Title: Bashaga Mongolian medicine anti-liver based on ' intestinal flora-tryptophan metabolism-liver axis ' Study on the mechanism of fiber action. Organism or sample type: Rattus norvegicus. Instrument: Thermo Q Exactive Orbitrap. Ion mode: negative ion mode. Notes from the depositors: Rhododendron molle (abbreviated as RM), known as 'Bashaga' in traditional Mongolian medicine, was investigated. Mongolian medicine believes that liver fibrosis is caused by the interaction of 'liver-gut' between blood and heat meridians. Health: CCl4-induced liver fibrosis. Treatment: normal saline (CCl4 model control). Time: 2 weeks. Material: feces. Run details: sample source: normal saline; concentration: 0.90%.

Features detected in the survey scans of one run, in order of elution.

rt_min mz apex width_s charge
0.16 208.9259 1.3e4 15 -
0.20 267.8484 1.7e4 48 -
0.23 315.8639 1.3e4 26 -
0.27 149.0234 1.8e4 26 -
0.31 228.8792 1.7e4 26 -
0.31 309.8691 1.5e4 15 -
0.34 159.8537 1.9e4 15 -
0.34 168.9306 1.4e4 20 -
0.34 174.9328 1.4e4 20 -
0.38 239.8668 1.6e4 20 -
0.38 139.8717 1.3e4 35 -
0.38 296.8101 1.2e4 9 -
0.41 263.8889 1.7e4 30 -
0.41 470.7758 1.5e4 22 -
0.41 225.9089 1.3e4 20 -
0.45 424.7833 2.3e4 26 -
0.45 208.9311 1.5e4 46 -
0.49 152.8940 3.8e4 28 -
0.49 186.9050 2.2e4 17 -
0.49 160.8670 2.2e4 41 -
0.49 364.7829 2.0e4 33 -
0.49 301.7274 1.7e4 17 -
0.52 187.8498 6.1e4 56 -
0.52 219.8450 2.9e4 48 -
0.52 196.9206 1.8e4 35 -
0.56 279.8611 2.7e4 26 -
0.56 292.8964 1.6e4 22 -
0.56 212.8786 1.3e4 13 -
0.60 220.8726 2.2e4 46 -
0.60 242.8009 1.6e4 24 -
0.63 244.9031 2.1e4 44 -
0.63 241.7577 1.7e4 26 -
0.63 124.8931 1.3e4 9 -
0.67 159.8538 1.5e4 22 -
0.70 201.8597 1.8e4 17 -
0.70 101.9236 1.7e4 22 -
0.70 115.0389 1.7e4 35 -
0.70 217.8837 1.3e4 13 -
0.74 393.7956 6.0e4 50 -
0.74 325.8540 1.5e4 30 -
